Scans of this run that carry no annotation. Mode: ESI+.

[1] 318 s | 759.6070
184.073 (31), 701.558 (100)

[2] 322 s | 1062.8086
184.072 (9), 540.471 (4), 664.462 (8), 701.557 (47), 723.540 (46), 724.543 (9), 822.501 (3), 1042.014 (4), 1045.693 (3), 1062.814 (100)

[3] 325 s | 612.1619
207.032 (12), 223.063 (32), 281.051 (90), 297.082 (61), 299.062 (29), 355.070 (100), 371.101 (7), 373.079 (10), 595.136 (24), 612.163 (77)

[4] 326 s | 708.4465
88.113 (9), 184.073 (5), 488.479 (5), 506.511 (2), 621.343 (11), 649.473 (3), 649.490 (2), 689.571 (3), 706.241 (2), 708.447 (100)

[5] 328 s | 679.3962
59.063 (10), 184.076 (24), 621.347 (6), 679.398 (100)

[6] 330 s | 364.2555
149.137 (12), 162.945 (13), 180.957 (10), 222.018 (9), 250.251 (13), 355.252 (56), 355.274 (8), 358.249 (4), 364.259 (100)

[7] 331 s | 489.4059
59.063 (22), 163.108 (4), 167.065 (4), 431.346 (14), 489.400 (100)

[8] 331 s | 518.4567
88.112 (49), 371.234 (9), 421.353 (5), 431.349 (16), 431.362 (18), 438.388 (21), 483.317 (7), 518.453 (100)

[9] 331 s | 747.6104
184.074 (67), 627.333 (5), 689.558 (100), 729.579 (7), 747.602 (97)

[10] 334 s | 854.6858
149.023 (17), 167.035 (5), 279.159 (10), 391.285 (100), 429.372 (33), 854.674 (7)

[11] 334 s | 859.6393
184.073 (4), 413.266 (100), 469.365 (16), 859.650 (54)

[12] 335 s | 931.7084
469.364 (46), 485.292 (4), 485.337 (100), 485.378 (7), 708.528 (6), 871.477 (7)

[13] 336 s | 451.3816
151.076 (15), 165.090 (15), 177.094 (26), 279.196 (12), 307.226 (15), 321.245 (12), 373.309 (12), 391.322 (18), 409.331 (43), 451.377 (100)

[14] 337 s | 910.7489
429.372 (100), 447.349 (31), 447.381 (29), 464.409 (5), 752.525 (6), 893.740 (5), 893.776 (5)

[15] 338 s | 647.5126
165.084 (5), 250.259 (4), 488.472 (6), 506.484 (100), 629.497 (10)

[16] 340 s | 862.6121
184.074 (10), 585.524 (6), 804.550 (100), 845.560 (5)

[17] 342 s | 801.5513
203.143 (7), 219.174 (100), 728.461 (8), 784.522 (38), 801.547 (55)

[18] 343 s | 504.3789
138.123 (3), 165.094 (9), 220.111 (17), 238.121 (13), 325.314 (12), 407.339 (7), 422.392 (9), 424.361 (16), 444.384 (9), 504.385 (100)

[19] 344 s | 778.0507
184.074 (83), 185.069 (6), 185.083 (5), 719.513 (7), 756.539 (17), 756.560 (41), 757.560 (100), 757.615 (5), 758.560 (40)

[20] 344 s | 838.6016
184.073 (11), 780.550 (100), 838.603 (17)

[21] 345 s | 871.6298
88.080 (4), 88.113 (12), 184.074 (3), 185.080 (1), 611.539 (2), 756.528 (2), 756.558 (10), 811.451 (1), 871.617 (100)

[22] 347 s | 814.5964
184.074 (18), 756.551 (100), 780.553 (10), 781.556 (8), 814.601 (18)

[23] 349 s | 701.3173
184.072 (100)

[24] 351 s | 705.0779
125.000 (5), 184.074 (100), 185.077 (20), 686.566 (4)

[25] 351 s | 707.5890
184.074 (25), 185.076 (12), 186.077 (11), 187.081 (4), 707.583 (100)

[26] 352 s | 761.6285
184.074 (31), 703.572 (100), 761.629 (6)

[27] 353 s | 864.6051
184.073 (11), 264.268 (5), 520.508 (5), 521.514 (11), 522.513 (18), 806.566 (100), 846.619 (29)

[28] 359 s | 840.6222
184.073 (17), 782.570 (100), 840.610 (32)

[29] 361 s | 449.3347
59.063 (100), 431.381 (12), 449.335 (82)

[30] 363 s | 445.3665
137.057 (9), 324.994 (17), 341.014 (42), 385.353 (18), 399.349 (27), 417.382 (50), 427.360 (19), 428.365 (21), 429.091 (13), 445.372 (100)

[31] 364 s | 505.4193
127.041 (6), 167.063 (18), 179.079 (9), 403.356 (17), 417.373 (7), 427.354 (7), 445.364 (100), 463.369 (9), 463.386 (7)

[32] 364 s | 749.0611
104.105 (2), 184.073 (12), 262.253 (3), 528.499 (6), 528.518 (2), 546.504 (1), 546.524 (1), 547.527 (4), 719.530 (14), 749.063 (100)

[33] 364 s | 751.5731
478.316 (1), 568.503 (22), 692.495 (18), 749.176 (2), 751.565 (100)

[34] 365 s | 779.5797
184.073 (100), 185.078 (12), 645.479 (7), 729.578 (11), 730.611 (6), 732.545 (40), 732.576 (17), 733.557 (93), 734.558 (73), 735.557 (25)

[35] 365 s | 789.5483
184.072 (4), 478.327 (8), 479.325 (5), 550.317 (3), 551.318 (4), 603.550 (7), 604.540 (4), 648.505 (18), 772.513 (5), 789.540 (100)

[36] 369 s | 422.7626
149.026 (6), 163.018 (5), 367.194 (100), 387.323 (16), 419.258 (5), 422.762 (20)

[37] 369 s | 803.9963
184.073 (57), 782.569 (100), 783.571 (98), 784.573 (7)

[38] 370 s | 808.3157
124.999 (4), 184.073 (100), 185.076 (16)

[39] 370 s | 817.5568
184.073 (100), 759.567 (52), 782.569 (42), 783.572 (64), 784.576 (35), 806.564 (53), 807.569 (45), 808.569 (57), 809.577 (35), 810.587 (15)

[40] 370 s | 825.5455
184.074 (14), 185.080 (6), 623.495 (5), 642.539 (9), 767.567 (8), 782.565 (6), 783.574 (28), 806.556 (8), 807.554 (7), 825.541 (100)

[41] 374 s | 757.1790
184.073 (100), 738.595 (6)

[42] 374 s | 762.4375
125.000 (6), 184.073 (100), 185.075 (42), 186.078 (35), 187.082 (5), 760.116 (5)

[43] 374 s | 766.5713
184.073 (22), 581.538 (3), 623.500 (4), 624.504 (8), 625.509 (47), 758.573 (15), 766.567 (100)

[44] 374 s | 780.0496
184.074 (54), 185.076 (5), 758.569 (93), 759.572 (100), 760.575 (23)

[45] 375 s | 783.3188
125.000 (5), 184.074 (100), 185.076 (7)

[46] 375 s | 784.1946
125.000 (6), 184.074 (100), 185.077 (23), 781.054 (4)

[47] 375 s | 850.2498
281.050 (13), 355.067 (47), 355.083 (14), 371.098 (43), 415.042 (13), 429.088 (17), 445.119 (38), 815.204 (22), 832.588 (13), 850.245 (100)

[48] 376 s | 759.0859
86.098 (5), 125.001 (11), 184.074 (100), 756.134 (7)

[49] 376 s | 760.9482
125.000 (6), 184.073 (100), 185.076 (51), 186.078 (24), 758.130 (9)

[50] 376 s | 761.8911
184.073 (100), 185.076 (47), 186.078 (34), 187.080 (5), 759.134 (5)

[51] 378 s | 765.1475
579.531 (20), 623.501 (100), 624.504 (10)

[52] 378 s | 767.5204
184.073 (22), 758.566 (100), 759.570 (24)

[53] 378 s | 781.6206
184.073 (52), 576.507 (3), 598.488 (8), 721.482 (3), 722.478 (12), 758.564 (10), 759.569 (8), 760.567 (7), 764.533 (3), 781.614 (100)

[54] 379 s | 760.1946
125.000 (6), 184.074 (100), 185.077 (24)

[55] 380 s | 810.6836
184.074 (100), 185.076 (41), 186.078 (16), 807.981 (9)

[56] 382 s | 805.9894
184.073 (54), 784.582 (100), 785.586 (97), 786.588 (6)

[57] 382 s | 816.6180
184.074 (42), 758.565 (100), 782.567 (6), 806.561 (11), 807.571 (8), 808.582 (36), 809.584 (8)

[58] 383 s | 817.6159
184.074 (25), 759.571 (9), 784.586 (6), 785.584 (4), 808.584 (100), 809.587 (77)

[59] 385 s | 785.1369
125.000 (7), 184.074 (100), 782.061 (5)

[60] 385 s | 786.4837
184.073 (100), 185.076 (26), 186.077 (8)

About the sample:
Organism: Homo sapiens
Material: plasma
Time: visit 4
Clinical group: metabolic syndrome
Data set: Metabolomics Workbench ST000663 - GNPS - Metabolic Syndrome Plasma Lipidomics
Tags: Metabolomics Workbench, ST000663, MS analysis
Repository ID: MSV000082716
